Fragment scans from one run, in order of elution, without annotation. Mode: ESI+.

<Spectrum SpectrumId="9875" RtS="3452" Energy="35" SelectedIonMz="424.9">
<moz>407.3 380.9 379.1 344.9 341.4 325.1 321.5 309.2 263.1 184.3 129.2</moz>
<relInt>100 74 40 18 22 16 13 44 39 40 57</relInt>
</Spectrum>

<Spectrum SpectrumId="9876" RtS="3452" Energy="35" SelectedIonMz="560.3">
<moz>542.1 537.8 536.4 516.8</moz>
<relInt>100 99 87 38</relInt>
</Spectrum>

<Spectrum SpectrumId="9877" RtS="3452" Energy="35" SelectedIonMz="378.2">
<moz>361.3 360.5 351.4 347.2 341.7 337.2 333.8 328.8 325.4 319.2 311.6 291.4 288.9 277.8 249.1 228.3 225.3 217.1 195.2 183.5 181.4 172.9 165.2 158.9 153.1 145.0 135.1 109.0</moz>
<relInt>48 100 7 14 13 8 19 13 16 47 11 15 45 16 6 21 14 6 10 8 10 25 7 6 12 31 9 8</relInt>
</Spectrum>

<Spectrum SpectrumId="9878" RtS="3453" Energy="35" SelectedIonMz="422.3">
<moz>405.1 390.9 387.2 376.3 367.2 361.1 355.2 351.1 327.0 324.0 315.4 264.7 239.1 194.1</moz>
<relInt>17 100 20 21 17 52 35 22 29 47 12 17 27 9</relInt>
</Spectrum>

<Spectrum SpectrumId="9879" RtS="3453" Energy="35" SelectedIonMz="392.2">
<moz>392.1 375.4 374.0 357.7 356.8 356.1 339.0 329.2 318.8 314.4 280.0 279.0 260.6 238.7 203.0 179.1 168.0 166.9 163.1 151.1 149.9 149.0 140.9 138.9 135.1</moz>
<relInt>91 48 33 28 66 56 17 26 12 8 100 74 54 18 68 21 19 76 9 65 12 100 15 60 20</relInt>
</Spectrum>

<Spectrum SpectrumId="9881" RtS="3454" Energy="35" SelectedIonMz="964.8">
<moz>951.6 927.1 890.8 818.4 257.8</moz>
<relInt>82 82 54 100 40</relInt>
</Spectrum>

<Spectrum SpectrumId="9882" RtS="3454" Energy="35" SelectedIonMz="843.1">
<moz>834.6 816.3</moz>
<relInt>100 8</relInt>
</Spectrum>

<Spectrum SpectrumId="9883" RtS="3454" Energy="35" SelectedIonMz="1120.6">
<moz>1092.1 1016.6 990.4 890.2 878.2 744.5</moz>
<relInt>85 100 31 18 22 11</relInt>
</Spectrum>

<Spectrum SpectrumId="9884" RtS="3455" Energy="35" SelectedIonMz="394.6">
<moz>377.3 362.7 358.9 353.3 346.5 345.5 340.1 336.3 323.4 307.0 279.9 251.3 248.9 156.9 141.2</moz>
<relInt>100 27 17 36 34 40 28 44 19 30 12 44 22 37 17</relInt>
</Spectrum>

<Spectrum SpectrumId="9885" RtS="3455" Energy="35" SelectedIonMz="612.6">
<moz>598.0 597.0 567.1 419.1 221.2</moz>
<relInt>28 27 19 100 28</relInt>
</Spectrum>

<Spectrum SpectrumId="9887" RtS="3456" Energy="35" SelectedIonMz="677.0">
<moz>659.3 636.0 616.5 615.5 558.9 331.1</moz>
<relInt>23 14 100 12 60 18</relInt>
</Spectrum>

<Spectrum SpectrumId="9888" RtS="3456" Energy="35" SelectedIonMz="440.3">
<moz>422.6 412.3 400.7 387.9 387.0 368.6 351.4 300.9 263.4 228.3 142.1</moz>
<relInt>45 24 67 16 100 31 54 33 14 12 11</relInt>
</Spectrum>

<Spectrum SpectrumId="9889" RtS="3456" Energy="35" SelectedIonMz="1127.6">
<moz>1110.4 1109.0 736.0</moz>
<relInt>67 93 100</relInt>
</Spectrum>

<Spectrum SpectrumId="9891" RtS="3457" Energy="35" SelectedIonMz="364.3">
<moz>347.1 346.2 344.2 328.9 301.2 241.4 170.4 124.8 113.2</moz>
<relInt>100 79 69 96 55 73 38 49 45</relInt>
</Spectrum>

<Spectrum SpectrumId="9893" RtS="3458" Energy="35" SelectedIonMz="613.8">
<moz>571.9 569.1 517.4 394.5</moz>
<relInt>33 21 100 17</relInt>
</Spectrum>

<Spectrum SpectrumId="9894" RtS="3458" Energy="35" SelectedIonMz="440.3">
<moz>423.3 422.6 421.5 403.8 387.0 357.1 327.4 291.8 281.0 263.1 201.4 184.9</moz>
<relInt>35 100 27 59 12 60 46 72 15 21 17 17</relInt>
</Spectrum>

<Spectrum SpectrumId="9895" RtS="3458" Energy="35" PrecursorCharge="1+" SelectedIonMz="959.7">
<moz>772.8 729.2</moz>
<relInt>31 100</relInt>
</Spectrum>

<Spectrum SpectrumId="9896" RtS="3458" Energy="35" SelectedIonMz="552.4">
<moz>536.0 535.2 534.0 533.2 524.2 515.5 511.1 507.3 506.5 495.1 488.9 464.5 454.0 425.0 381.4 373.1 371.1 363.1 341.2 337.2 313.1 256.1 255.0 249.3 212.8 181.0</moz>
<relInt>65 100 61 21 12 32 27 9 22 9 9 16 12 12 12 16 47 17 22 26 8 8 14 13 35 15</relInt>
</Spectrum>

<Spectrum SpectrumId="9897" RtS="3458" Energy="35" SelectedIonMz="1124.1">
<moz>1043.1</moz>
<relInt>100</relInt>
</Spectrum>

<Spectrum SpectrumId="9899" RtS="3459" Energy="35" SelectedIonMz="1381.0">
<moz>1046.1</moz>
<relInt>100</relInt>
</Spectrum>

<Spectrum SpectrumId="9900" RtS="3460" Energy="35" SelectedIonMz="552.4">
<moz>533.7 517.2 280.3</moz>
<relInt>100 47 83</relInt>
</Spectrum>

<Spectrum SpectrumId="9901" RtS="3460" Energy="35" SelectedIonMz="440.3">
<moz>431.5 421.9 416.8 395.4 361.4 313.5 307.3 304.1 294.0 290.5 276.9 215.1 189.2 173.0</moz>
<relInt>100 99 14 21 22 35 11 27 22 8 11 15 17 9</relInt>
</Spectrum>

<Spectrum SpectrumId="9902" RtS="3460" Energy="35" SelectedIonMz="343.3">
<moz>326.7 325.3 324.5 308.3 307.1 301.9 293.7</moz>
<relInt>20 100 20 28 16 88 9</relInt>
</Spectrum>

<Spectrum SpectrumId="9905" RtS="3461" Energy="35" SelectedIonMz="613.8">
<moz>613.9 598.7 572.0 567.3 544.9 515.6 501.3 458.2 357.2</moz>
<relInt>100 75 28 26 28 68 48 23 17</relInt>
</Spectrum>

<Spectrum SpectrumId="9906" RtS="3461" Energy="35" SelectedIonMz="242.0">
<moz>224.4 223.8 221.5 214.1 200.9 197.1</moz>
<relInt>3 12 11 10 100 4</relInt>
</Spectrum>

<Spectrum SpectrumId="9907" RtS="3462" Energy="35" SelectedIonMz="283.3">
<moz>268.3 266.2 265.2 260.0 255.5 248.4 247.3 242.0 239.1 238.3 227.2 223.0 217.2 209.1 199.1 194.8 191.2 169.1 163.0 135.1 133.0 123.4 120.9 96.9 95.2</moz>
<relInt>10 4 100 3 3 8 27 4 8 6 7 5 6 8 3 4 5 4 4 9 8 5 8 4 9</relInt>
</Spectrum>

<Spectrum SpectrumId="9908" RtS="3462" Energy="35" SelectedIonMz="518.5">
<moz>509.8 302.1 294.2 268.3</moz>
<relInt>9 37 30 100</relInt>
</Spectrum>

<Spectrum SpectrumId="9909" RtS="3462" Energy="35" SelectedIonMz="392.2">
<moz>378.6 375.3 374.3 355.9 343.4 329.5 285.4 278.7 261.8 260.2 231.2 209.2 168.8 167.9 167.0 162.9 154.7 149.1</moz>
<relInt>100 23 36 12 84 35 15 94 50 26 18 65 18 46 35 13 17 91</relInt>
</Spectrum>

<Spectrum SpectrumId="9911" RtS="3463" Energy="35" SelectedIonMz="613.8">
<moz>614.2 595.0 586.9 569.0 410.9 229.2</moz>
<relInt>53 62 11 100 22 17</relInt>
</Spectrum>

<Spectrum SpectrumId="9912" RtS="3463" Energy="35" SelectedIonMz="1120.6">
<moz>1112.2 777.7 437.3</moz>
<relInt>100 55 32</relInt>
</Spectrum>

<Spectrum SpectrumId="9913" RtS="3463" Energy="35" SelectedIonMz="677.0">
<moz>630.9 625.8 329.0</moz>
<relInt>45 100 20</relInt>
</Spectrum>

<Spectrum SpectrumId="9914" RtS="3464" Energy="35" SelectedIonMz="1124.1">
<moz>981.1 882.5 719.2 428.1</moz>
<relInt>41 13 100 33</relInt>
</Spectrum>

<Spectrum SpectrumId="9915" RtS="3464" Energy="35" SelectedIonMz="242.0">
<moz>224.1 223.3 221.2 213.9 200.8 183.2 148.1 139.1 132.4</moz>
<relInt>84 18 9 48 100 9 18 12 4</relInt>
</Spectrum>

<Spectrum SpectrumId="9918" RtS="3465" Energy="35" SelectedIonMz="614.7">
<moz>494.0 318.2</moz>
<relInt>100 62</relInt>
</Spectrum>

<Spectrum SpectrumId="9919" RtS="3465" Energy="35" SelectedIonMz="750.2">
<moz>654.6 355.1</moz>
<relInt>27 100</relInt>
</Spectrum>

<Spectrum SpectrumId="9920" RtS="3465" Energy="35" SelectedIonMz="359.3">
<moz>342.2 341.1 331.0 318.1 313.0 303.0 271.0 265.6 251.4 244.9 225.4 163.0</moz>
<relInt>29 100 6 8 8 5 6 4 16 12 5 8</relInt>
</Spectrum>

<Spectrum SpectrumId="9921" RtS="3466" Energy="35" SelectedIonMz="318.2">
<moz>301.2 277.0 255.2 237.9 127.4</moz>
<relInt>22 55 55 54 100</relInt>
</Spectrum>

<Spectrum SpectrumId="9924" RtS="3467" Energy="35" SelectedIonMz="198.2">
<moz>188.3 180.1 170.1 163.3 156.2 139.0 135.2 128.1 124.8 123.9 121.0 114.0 111.0 107.0 100.0 96.9 95.0 93.0 87.8 86.0 84.0 83.0 82.2 80.9 79.0 70.9 69.0 58.1</moz>
<relInt>16 41 34 34 10 15 14 26 9 17 65 36 66 48 37 100 40 38 17 36 22 77 26 27 27 17 48 16</relInt>
</Spectrum>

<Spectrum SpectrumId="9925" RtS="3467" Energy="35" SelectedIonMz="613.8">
<moz>599.7 595.4 420.8 331.1</moz>
<relInt>47 100 60 33</relInt>
</Spectrum>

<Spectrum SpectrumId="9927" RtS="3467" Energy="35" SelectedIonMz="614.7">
<moz>551.1 411.7 399.4</moz>
<relInt>100 31 84</relInt>
</Spectrum>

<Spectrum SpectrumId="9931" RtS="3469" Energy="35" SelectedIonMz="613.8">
<moz>595.1 552.2 525.7 471.4 402.0 301.1</moz>
<relInt>20 28 72 100 100 53</relInt>
</Spectrum>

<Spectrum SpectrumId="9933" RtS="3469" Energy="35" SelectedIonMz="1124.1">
<moz>780.2 766.9 759.5 621.3 568.0</moz>
<relInt>61 100 29 37 50</relInt>
</Spectrum>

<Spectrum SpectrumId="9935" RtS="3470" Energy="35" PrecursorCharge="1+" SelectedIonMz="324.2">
<moz>268.2</moz>
<relInt>100</relInt>
</Spectrum>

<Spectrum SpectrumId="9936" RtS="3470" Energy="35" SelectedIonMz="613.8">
<moz>567.4 468.9</moz>
<relInt>33 100</relInt>
</Spectrum>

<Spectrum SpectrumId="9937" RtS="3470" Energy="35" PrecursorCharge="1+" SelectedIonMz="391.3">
<moz>374.4 361.2 357.3 343.1 332.5 324.9 296.4 279.9 269.3 263.3 259.9 219.3 168.0 166.8 155.1 149.0 137.0</moz>
<relInt>22 8 13 29 23 6 11 13 17 13 17 7 9 40 8 100 8</relInt>
</Spectrum>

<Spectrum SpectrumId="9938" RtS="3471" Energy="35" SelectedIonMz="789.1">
<moz>771.2 754.3</moz>
<relInt>100 88</relInt>
</Spectrum>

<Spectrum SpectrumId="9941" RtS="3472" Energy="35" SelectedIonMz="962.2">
<moz>811.8</moz>
<relInt>100</relInt>
</Spectrum>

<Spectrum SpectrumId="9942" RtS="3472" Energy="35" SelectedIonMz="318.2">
<moz>301.0 300.3 290.1 287.3 283.0 279.6 276.4 269.2 251.2 242.9 241.6 233.3 213.0 183.1 151.0 148.4 127.1 111.4 109.2 94.7</moz>
<relInt>58 100 15 8 31 8 5 44 10 17 18 8 16 14 11 11 7 19 10 13</relInt>
</Spectrum>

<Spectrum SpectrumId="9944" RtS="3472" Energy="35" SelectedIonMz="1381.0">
<moz>571.5</moz>
<relInt>100</relInt>
</Spectrum>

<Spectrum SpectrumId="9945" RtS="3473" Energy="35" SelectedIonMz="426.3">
<moz>411.0 409.3 408.3 407.6 406.5 397.8 391.1 390.1 380.8 371.3 370.2 365.4 318.0 308.4 289.0 284.3 281.3 265.2 264.2 258.1 241.1 234.2 198.2 189.1 135.0 133.1</moz>
<relInt>13 100 16 29 34 14 7 47 12 9 11 24 16 17 24 21 13 9 26 34 18 9 16 10 25 8</relInt>
</Spectrum>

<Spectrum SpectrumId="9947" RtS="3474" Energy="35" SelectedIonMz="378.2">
<moz>363.2 361.1 360.3 358.3 347.1 343.0 341.8 334.5 329.5 328.9 325.2 307.3 299.4 288.9 279.9 273.4 247.2 216.8 215.9 213.4 193.3 170.9 144.9 144.3 143.1 140.9 126.9 125.1</moz>
<relInt>23 100 62 20 13 22 14 25 9 16 10 20 9 27 12 9 21 12 15 8 12 36 35 11 10 12 11 15</relInt>
</Spectrum>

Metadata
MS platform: LTQ-FT (Thermo Fisher Scientific)
Sample: blank or medium control
Dataset: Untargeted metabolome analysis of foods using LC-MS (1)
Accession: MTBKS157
